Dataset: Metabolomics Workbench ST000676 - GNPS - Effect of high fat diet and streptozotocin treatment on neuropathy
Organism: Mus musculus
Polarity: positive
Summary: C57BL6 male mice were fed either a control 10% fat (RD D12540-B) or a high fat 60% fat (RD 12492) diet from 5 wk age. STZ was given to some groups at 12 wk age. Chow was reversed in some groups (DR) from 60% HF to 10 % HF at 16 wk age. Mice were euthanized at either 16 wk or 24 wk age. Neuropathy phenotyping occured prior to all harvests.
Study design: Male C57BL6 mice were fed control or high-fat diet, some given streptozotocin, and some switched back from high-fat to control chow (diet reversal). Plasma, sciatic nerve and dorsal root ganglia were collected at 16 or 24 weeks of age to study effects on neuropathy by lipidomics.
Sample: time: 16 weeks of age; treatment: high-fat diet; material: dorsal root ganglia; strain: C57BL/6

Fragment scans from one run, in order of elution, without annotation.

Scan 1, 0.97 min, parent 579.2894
301.139: 100
195.001: 5
519.228: 5
300.780: 5
522.283: 4
561.250: 4

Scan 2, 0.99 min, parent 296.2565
149.023: 100
296.256: 50
279.159: 20
205.087: 16
279.233: 12

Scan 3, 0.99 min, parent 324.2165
324.215: 100
149.022: 30
307.197: 23
149.059: 22
195.065: 22
205.088: 21
279.160: 17
289.223: 16
307.172: 10
289.175: 10
307.251: 8
223.112: 7
177.059: 6
113.059: 6
307.218: 6
105.036: 6
263.989: 6
139.058: 6

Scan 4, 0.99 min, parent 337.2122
337.214: 100
59.063: 67
279.099: 6
179.103: 3
250.210: 3

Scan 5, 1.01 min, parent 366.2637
88.113: 100
366.264: 44
331.263: 5
279.088: 3
88.079: 3
348.289: 3

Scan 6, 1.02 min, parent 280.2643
149.023: 100
150.027: 98
206.089: 19
205.086: 7
121.028: 5
122.032: 4
280.262: 3

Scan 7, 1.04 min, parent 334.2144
334.211: 100
317.261: 12
317.183: 4
299.179: 4
317.206: 4
299.229: 3
225.161: 3
120.087: 3
316.226: 2
316.268: 2
281.172: 2
119.088: 2
242.241: 2
169.082: 2
299.265: 1
270.241: 1
267.191: 1
251.203: 1

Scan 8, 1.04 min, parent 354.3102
354.311: 100
88.113: 50
59.063: 23
337.263: 6
203.185: 2
337.181: 2
121.092: 2
137.095: 2

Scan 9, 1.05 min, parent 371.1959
371.196: 100
268.264: 77
59.063: 68
178.161: 9
275.267: 5
234.183: 5
289.150: 5
284.235: 5
191.165: 4
149.062: 3
353.289: 3
353.215: 3

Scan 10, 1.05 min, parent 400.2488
88.112: 100
400.250: 69
383.310: 7
264.263: 6

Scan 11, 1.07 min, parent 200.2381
98.975: 100
200.238: 64
140.002: 25
159.032: 11
158.996: 9
54.989: 7
71.954: 4

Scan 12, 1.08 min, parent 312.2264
312.230: 100
294.278: 33
295.174: 18
295.224: 15
267.177: 11
277.207: 9
294.241: 8
295.198: 5
206.161: 4
149.023: 4
294.222: 3
277.140: 3
277.171: 3
221.142: 3
88.114: 3
190.109: 3
183.096: 3
165.061: 3

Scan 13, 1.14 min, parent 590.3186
590.327: 100
531.241: 21
407.256: 16
531.272: 12
555.290: 10
573.310: 10
313.268: 7
537.280: 5
146.982: 5
573.370: 4
427.296: 4
573.407: 3
555.320: 2
312.254: 2
573.286: 1
385.263: 1
385.283: 1
312.232: 1

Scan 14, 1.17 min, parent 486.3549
486.356: 100
88.113: 27
399.258: 7
427.229: 4
427.218: 2
314.273: 2
366.147: 2
469.192: 1
469.375: 1
399.233: 1
468.302: 1

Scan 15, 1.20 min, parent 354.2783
88.114: 100
354.277: 64
337.270: 60
59.064: 51
337.254: 16
319.258: 10
135.121: 9
103.079: 7
301.248: 6
241.247: 5
119.081: 5
85.069: 4
337.318: 4
319.164: 4
319.181: 4
123.121: 4
175.133: 4

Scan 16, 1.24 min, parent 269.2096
269.208: 100
252.236: 28
149.057: 20
121.030: 13
187.003: 10
252.159: 10
252.192: 10
251.203: 10
126.020: 10
166.951: 10
163.152: 8
109.104: 8
210.157: 7
185.089: 7
95.090: 6
137.131: 6
135.120: 5
228.030: 4

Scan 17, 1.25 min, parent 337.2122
59.063: 100
337.215: 68
296.239: 12

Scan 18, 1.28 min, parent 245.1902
245.189: 100
135.083: 71
107.052: 38
161.096: 35
133.067: 35
228.123: 18
175.117: 16
149.099: 14
121.070: 13
147.082: 13
203.139: 12
228.197: 9
128.064: 9
186.123: 8
185.052: 8
189.126: 7
102.970: 6
143.088: 5

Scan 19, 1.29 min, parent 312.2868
312.286: 100
295.181: 27
183.104: 25
295.227: 24
294.280: 24
254.252: 21
239.126: 12
95.083: 7
281.245: 6
193.117: 5
59.063: 5
175.111: 5
267.200: 4
141.063: 4
109.104: 4
69.073: 4
169.113: 3
88.115: 3

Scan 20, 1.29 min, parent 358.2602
341.095: 100
309.207: 76
256.964: 55
281.210: 31
285.238: 19
341.298: 14
253.143: 14
221.122: 13
284.231: 13
193.120: 12
229.047: 11
225.145: 8
115.039: 8
282.271: 7
179.109: 6
313.146: 5
203.113: 5
341.177: 5

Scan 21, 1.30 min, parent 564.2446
564.253: 100
503.193: 46
547.280: 26
413.190: 20
413.209: 12
133.066: 9
279.114: 9
521.211: 5
395.190: 4
286.299: 4
482.400: 3
119.089: 3
385.278: 3
184.071: 3

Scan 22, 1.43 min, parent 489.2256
489.232: 100
392.340: 34
409.363: 27
392.358: 21
383.155: 13
431.293: 7
105.074: 7
59.063: 6
119.049: 6
472.304: 6
408.368: 5
369.172: 5
211.069: 4
391.348: 4
105.066: 3
429.262: 2
249.112: 1

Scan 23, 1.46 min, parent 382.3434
382.341: 100
59.063: 34
102.132: 12
278.991: 8
103.133: 8
104.075: 4
88.112: 4
149.021: 3
365.282: 2
347.274: 2
282.142: 2
281.175: 2

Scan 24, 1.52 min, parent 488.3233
391.343: 100
488.325: 40
408.367: 40
195.124: 7
133.086: 5
89.062: 5
471.286: 4
471.389: 4

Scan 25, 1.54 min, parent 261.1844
261.185: 100
149.059: 47
121.029: 34
98.978: 15
160.004: 11
243.173: 9
201.077: 7
159.034: 6
191.104: 5
203.145: 5
160.034: 5
133.066: 4
173.099: 4
93.037: 4
135.080: 4
205.121: 3
83.089: 3
184.098: 3

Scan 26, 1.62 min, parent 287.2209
199.168: 100
270.251: 69
201.132: 68
269.298: 61
270.225: 44
203.147: 44
269.188: 41
242.243: 36
213.130: 28
111.122: 26
175.113: 20
171.084: 20
161.100: 19
227.145: 17
121.099: 17
128.070: 13
269.268: 13
252.204: 12

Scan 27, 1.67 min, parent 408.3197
408.326: 100
367.195: 39
149.024: 13
391.304: 6
391.259: 5
251.044: 4
241.217: 3
391.284: 3
124.997: 3
167.035: 3
184.075: 2
100.119: 2
166.058: 2
133.084: 2
130.155: 2
225.062: 2
86.098: 1

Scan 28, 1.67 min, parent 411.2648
411.266: 100
351.212: 47
59.064: 20
149.058: 8
135.076: 7
59.070: 6
135.006: 5
233.148: 5
352.220: 3

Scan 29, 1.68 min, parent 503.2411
503.240: 100
460.253: 56
119.087: 25
340.291: 23
486.341: 22
444.287: 19
406.359: 18
459.243: 15
423.399: 14
120.968: 12
105.071: 11
164.011: 9
362.284: 7
459.134: 7
445.385: 6
383.186: 6
423.382: 5
225.198: 5

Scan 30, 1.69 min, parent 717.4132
717.420: 100
389.189: 8
184.069: 3
